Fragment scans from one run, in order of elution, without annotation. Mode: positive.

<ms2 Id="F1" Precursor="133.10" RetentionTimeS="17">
<mz>103.0547 105.0702 115.0546 131.0854 133.1011</mz>
<intensity>6 100 9 6 74</intensity>
</ms2>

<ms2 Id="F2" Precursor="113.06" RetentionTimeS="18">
<mz>111.9937 113.0236 113.0352 113.0599 113.0963</mz>
<intensity>3 13 4 100 60</intensity>
</ms2>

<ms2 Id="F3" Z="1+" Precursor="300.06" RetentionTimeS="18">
<mz>130.9188 269.9940 282.0503 284.0534 286.0282 300.0619</mz>
<intensity>1 2 8 2 14 100</intensity>
</ms2>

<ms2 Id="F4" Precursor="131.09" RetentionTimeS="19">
<mz>103.0546 103.0756 115.9671</mz>
<intensity>100 100 16</intensity>
</ms2>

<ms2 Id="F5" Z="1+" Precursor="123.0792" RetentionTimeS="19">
<mz>105.0340 108.0569 120.0050 123.0802</mz>
<intensity>36 5 4 100</intensity>
</ms2>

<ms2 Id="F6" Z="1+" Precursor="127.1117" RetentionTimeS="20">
<mz>109.0289 109.0650 109.1014 127.1118</mz>
<intensity>3 34 100 35</intensity>
</ms2>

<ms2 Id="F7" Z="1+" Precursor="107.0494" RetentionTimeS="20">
<mz>105.0450 105.0701 107.0494</mz>
<intensity>19 63 100</intensity>
</ms2>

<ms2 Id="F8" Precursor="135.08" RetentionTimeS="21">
<mz>105.0702 107.0494 107.0858 109.0651 117.0702 119.0857 135.0804</mz>
<intensity>11 8 100 5 2 14 15</intensity>
</ms2>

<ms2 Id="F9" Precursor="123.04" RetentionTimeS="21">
<mz>105.0338 105.0450 105.0705 108.0574</mz>
<intensity>100 16 8 19</intensity>
</ms2>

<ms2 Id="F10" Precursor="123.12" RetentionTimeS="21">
<mz>105.0337 105.0450 108.0567 123.1169</mz>
<intensity>28 7 6 100</intensity>
</ms2>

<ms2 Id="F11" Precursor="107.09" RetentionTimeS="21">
<mz>105.0450 105.0701</mz>
<intensity>40 100</intensity>
</ms2>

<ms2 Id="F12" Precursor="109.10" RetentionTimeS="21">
<mz>107.0494 107.0855 109.1014</mz>
<intensity>6 5 100</intensity>
</ms2>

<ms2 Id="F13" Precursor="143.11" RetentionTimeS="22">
<mz>107.0858 125.0963 128.0618 143.1065</mz>
<intensity>42 100 82 93</intensity>
</ms2>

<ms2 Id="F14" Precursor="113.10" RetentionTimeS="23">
<mz>100.5027 113.0962</mz>
<intensity>6 100</intensity>
</ms2>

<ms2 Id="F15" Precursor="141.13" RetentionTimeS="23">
<mz>113.0597 123.0446 123.0805 123.1169 141.1275</mz>
<intensity>5 7 31 100 38</intensity>
</ms2>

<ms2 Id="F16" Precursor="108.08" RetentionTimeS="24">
<mz>106.0734 108.0810</mz>
<intensity>7 100</intensity>
</ms2>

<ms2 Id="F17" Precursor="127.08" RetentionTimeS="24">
<mz>109.0283 109.0649 109.1014</mz>
<intensity>3 31 100</intensity>
</ms2>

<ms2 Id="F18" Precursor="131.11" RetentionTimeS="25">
<mz>103.0545 103.0758 113.0856 131.1068</mz>
<intensity>82 100 16 34</intensity>
</ms2>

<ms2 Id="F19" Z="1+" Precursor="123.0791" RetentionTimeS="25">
<mz>105.0338 105.0447 108.0570 123.0798</mz>
<intensity>32 6 8 100</intensity>
</ms2>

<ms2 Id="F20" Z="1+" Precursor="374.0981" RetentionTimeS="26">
<mz>115.0230 135.1130 271.9763 285.0082 286.0096 287.0063 288.0072 302.0581 306.0179 358.0678</mz>
<intensity>3 3 7 4 28 51 100 7 4 22</intensity>
</ms2>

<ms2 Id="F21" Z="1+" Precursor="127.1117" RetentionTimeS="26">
<mz>109.0649 109.1014 127.1116</mz>
<intensity>33 100 25</intensity>
</ms2>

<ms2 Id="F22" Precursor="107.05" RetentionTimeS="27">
<mz>105.0450 105.0700 107.0493</mz>
<intensity>20 49 100</intensity>
</ms2>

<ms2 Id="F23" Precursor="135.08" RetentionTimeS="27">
<mz>105.0701 107.0493 107.0857 109.0649 117.0699 119.0856 135.0803</mz>
<intensity>11 8 100 6 3 13 17</intensity>
</ms2>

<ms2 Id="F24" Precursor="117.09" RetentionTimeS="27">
<mz>115.0543 117.0911</mz>
<intensity>75 100</intensity>
</ms2>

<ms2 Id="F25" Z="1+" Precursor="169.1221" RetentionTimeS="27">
<mz>107.0858 109.0649 109.1014 123.0804 123.1169 133.1012 141.0547 151.1115 151.1482 169.1219</mz>
<intensity>100 5 21 4 20 8 5 39 2 11</intensity>
</ms2>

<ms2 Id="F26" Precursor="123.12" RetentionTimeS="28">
<mz>105.0336 105.0447 108.0573 123.1168</mz>
<intensity>27 4 4 100</intensity>
</ms2>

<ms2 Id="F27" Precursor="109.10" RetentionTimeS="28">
<mz>107.0495 107.0858 109.1014</mz>
<intensity>5 5 100</intensity>
</ms2>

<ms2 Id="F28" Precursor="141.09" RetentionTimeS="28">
<mz>113.0961 123.0801 123.1169 141.0913</mz>
<intensity>8 26 100 42</intensity>
</ms2>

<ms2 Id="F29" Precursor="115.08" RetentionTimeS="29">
<mz>115.0389 115.0496 115.0755 115.0948 115.1122</mz>
<intensity>17 4 100 41 8</intensity>
</ms2>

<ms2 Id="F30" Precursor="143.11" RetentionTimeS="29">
<mz>107.0860 111.0806 125.0962 128.0623 143.1065</mz>
<intensity>37 8 68 71 100</intensity>
</ms2>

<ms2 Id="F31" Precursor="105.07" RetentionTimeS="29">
<mz>103.0545 105.0701</mz>
<intensity>15 100</intensity>
</ms2>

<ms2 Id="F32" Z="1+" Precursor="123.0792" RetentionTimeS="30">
<mz>105.0337 108.0568 123.0800</mz>
<intensity>43 7 100</intensity>
</ms2>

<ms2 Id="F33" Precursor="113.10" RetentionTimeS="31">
<mz>102.4047 113.0963</mz>
<intensity>4 100</intensity>
</ms2>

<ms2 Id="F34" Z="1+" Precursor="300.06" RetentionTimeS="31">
<mz>158.9799 207.1933 250.9307 282.0508 284.0508 286.0277 300.0618</mz>
<intensity>2 2 2 10 3 13 100</intensity>
</ms2>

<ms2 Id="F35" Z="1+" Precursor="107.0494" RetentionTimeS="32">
<mz>105.0451 105.0701 107.0494</mz>
<intensity>20 73 100</intensity>
</ms2>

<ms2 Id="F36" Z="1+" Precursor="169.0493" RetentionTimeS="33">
<mz>105.0703 107.0858 109.0286 109.0652 111.0078 111.0442 123.0805 125.0598 126.0311 133.0646 141.0544 151.0388 151.0753 151.1115 154.0257 169.0493</mz>
<intensity>3 6 29 4 6 7 8 6 18 3 100 2 4 3 6 73</intensity>
</ms2>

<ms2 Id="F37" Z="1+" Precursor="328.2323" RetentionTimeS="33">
<mz>133.0858 177.1119 195.1228 239.1482 283.1748</mz>
<intensity>100 21 8 3 30</intensity>
</ms2>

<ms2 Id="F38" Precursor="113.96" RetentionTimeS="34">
<mz>108.9583 113.9638</mz>
<intensity>2 100</intensity>
</ms2>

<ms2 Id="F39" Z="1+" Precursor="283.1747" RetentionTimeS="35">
<mz>113.9637 133.0859 177.1121 225.1100 247.1323 255.0319 265.1405</mz>
<intensity>6 100 15 2 2 3 35</intensity>
</ms2>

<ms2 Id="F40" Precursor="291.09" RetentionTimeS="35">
<mz>119.0490 123.0441 139.0388 147.0439 151.0389 161.0597 165.0545 179.0700 207.0649 259.1148</mz>
<intensity>2 46 94 19 3 4 15 3 14 100</intensity>
</ms2>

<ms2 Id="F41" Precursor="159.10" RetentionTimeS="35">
<mz>106.9920 107.9506 112.9672 113.0964 113.9639 114.9716 117.9351 117.9596 123.0805 125.0028 125.9611 128.9507 135.9453 141.0908 146.9612 153.9557</mz>
<intensity>2 17 3 5 5 5 4 4 15 3 11 100 50 44 35 24</intensity>
</ms2>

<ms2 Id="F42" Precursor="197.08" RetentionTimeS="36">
<mz>105.0698 107.0857 109.0649 109.1014 119.0856 123.0437 123.0805 123.1171 125.0596 133.1009 137.0597 137.0957 139.0751 151.0388 151.0753 151.1112 161.0960 179.0334 179.0697 179.1059 182.0583 197.0796</mz>
<intensity>3 3 15 11 4 3 11 2 26 11 18 14 4 100 20 13 11 3 63 20 3 38</intensity>
</ms2>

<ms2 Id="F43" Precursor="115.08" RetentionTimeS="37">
<mz>102.9601 111.0614</mz>
<intensity>100 81</intensity>
</ms2>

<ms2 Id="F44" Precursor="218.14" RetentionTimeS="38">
<mz>123.0806 127.0755 137.0961 155.1067 165.0908 176.9327 183.1014 194.9433 212.9537</mz>
<intensity>3 2 3 5 12 9 45 100 7</intensity>
</ms2>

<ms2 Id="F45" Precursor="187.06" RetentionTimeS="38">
<mz>105.0701 105.9351 109.0288 112.0154 116.9518 118.9674 119.9752 123.0805 127.0390 127.0754 128.9507 141.0545 141.0906 151.0754 155.0337 163.9404 169.0487 169.0856 187.0605</mz>
<intensity>4 3 4 3 4 3 6 25 42 4 3 18 6 10 100 4 5 5 6</intensity>
</ms2>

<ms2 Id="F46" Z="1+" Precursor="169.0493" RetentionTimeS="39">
<mz>107.0858 109.0286 109.0649 111.0078 111.0442 123.0805 125.0597 126.0311 141.0545 151.0386 151.0753 154.0260 169.0493</mz>
<intensity>6 29 3 6 7 9 5 16 100 2 4 5 80</intensity>
</ms2>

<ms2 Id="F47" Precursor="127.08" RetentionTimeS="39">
<mz>109.0291 109.0652 109.1014 116.9662</mz>
<intensity>14 68 100 75</intensity>
</ms2>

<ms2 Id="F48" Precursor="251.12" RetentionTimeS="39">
<mz>110.9759 111.0441 116.0624 116.9860 123.0435 128.9860 139.0387 146.9956 147.0445 151.0384 163.0742 174.0253 174.0665 183.0304 189.0080 192.0349 222.9030 224.8978 227.0223 227.9167 228.0405 245.0323</mz>
<intensity>14 5 4 5 17 23 100 9 6 5 6 9 4 10 5 6 10 6 25 7 5 8</intensity>
</ms2>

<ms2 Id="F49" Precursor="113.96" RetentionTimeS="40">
<mz>105.0100 108.9586 113.9638</mz>
<intensity>1 13 100</intensity>
</ms2>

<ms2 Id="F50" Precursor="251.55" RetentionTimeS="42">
<mz>110.9756 116.9859 123.0443 128.9858 139.0388 146.9967 147.0437 165.0196 170.9961 174.0251 183.0307 189.0065 192.0359 197.0120 200.9191 209.0117 218.9294 223.9021 227.0219 228.9136 245.0318 246.9239</mz>
<intensity>15 7 17 25 100 15 6 8 9 18 21 6 12 2 13 11 8 3 29 12 3 2</intensity>
</ms2>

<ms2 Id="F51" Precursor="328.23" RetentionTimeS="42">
<mz>133.0859 170.8233 175.0002 177.1110 216.8931 224.8976 283.1745 294.9396</mz>
<intensity>100 5 4 30 4 5 35 5</intensity>
</ms2>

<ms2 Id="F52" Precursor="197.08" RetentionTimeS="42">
<mz>105.0697 107.0857 109.0652 109.1015 116.9663 119.0859 123.0803 123.1169 125.0597 127.1124 133.1012 137.0594 137.0961 151.0388 151.0747 151.1120 155.0697 161.0963 179.0699 179.1063 182.0569 197.0793</mz>
<intensity>3 2 8 12 8 4 4 3 27 3 9 10 15 100 17 16 3 7 52 21 2 39</intensity>
</ms2>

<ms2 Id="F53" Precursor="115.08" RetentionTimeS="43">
<mz>114.9713 115.0757 115.0949 115.1232</mz>
<intensity>70 100 48 8</intensity>
</ms2>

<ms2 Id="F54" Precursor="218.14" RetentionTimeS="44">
<mz>119.0860 123.0804 125.0599 127.0753 137.0963 141.0908 155.1064 165.0909 176.9326 183.1014 194.9434 212.9538</mz>
<intensity>2 5 2 4 5 4 11 22 9 84 100 8</intensity>
</ms2>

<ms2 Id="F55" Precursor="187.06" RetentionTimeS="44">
<mz>105.0701 109.0287 112.0156 123.0805 127.0390 127.0755 128.9508 141.0545 141.0908 151.0750 155.0337 163.9399 169.0494 169.0855 187.0604</mz>
<intensity>4 4 3 29 38 3 2 19 5 13 100 4 5 5 4</intensity>
</ms2>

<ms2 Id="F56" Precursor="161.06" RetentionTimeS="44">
<mz>104.0312 114.9712 117.0386 126.0437 137.9868 139.0515 148.0567</mz>
<intensity>2 28 2 6 100 22 3</intensity>
</ms2>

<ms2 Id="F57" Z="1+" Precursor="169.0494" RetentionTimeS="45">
<mz>107.0858 109.0287 109.0652 111.0079 111.0443 123.0804 125.0597 126.0312 141.0545 151.0753 154.0259 169.0494</mz>
<intensity>4 30 3 6 5 8 4 18 100 3 6 78</intensity>
</ms2>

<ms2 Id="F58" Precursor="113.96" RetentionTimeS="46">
<mz>108.9586 113.9639</mz>
<intensity>12 100</intensity>
</ms2>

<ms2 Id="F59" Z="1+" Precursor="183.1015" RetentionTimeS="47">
<mz>101.0600 109.0647 109.1015 113.0600 113.9639 119.0857 123.0442 123.0805 125.0597 127.0754 131.9741 133.0283 137.0960 141.0906 141.9585 141.9780 147.0803 155.0701 155.1065 159.9691 165.0909 183.1013</mz>
<intensity>6 6 17 5 62 18 15 65 95 15 9 5 69 11 22 5 26 4 33 11 100 69</intensity>
</ms2>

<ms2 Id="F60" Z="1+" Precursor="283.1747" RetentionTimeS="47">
<mz>133.0859 177.1119 239.1486 265.1408</mz>
<intensity>100 12 3 31</intensity>
</ms2>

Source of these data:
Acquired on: qExactive
Study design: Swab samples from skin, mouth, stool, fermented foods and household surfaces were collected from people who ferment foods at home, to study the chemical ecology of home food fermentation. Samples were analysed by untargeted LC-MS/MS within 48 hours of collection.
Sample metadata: method: C18 reversed phase, positive mode, QExactive, data-dependent MS/MS; run type: blank
Title: Fermentation Festival Samples GNPS
Keywords: Fermentation
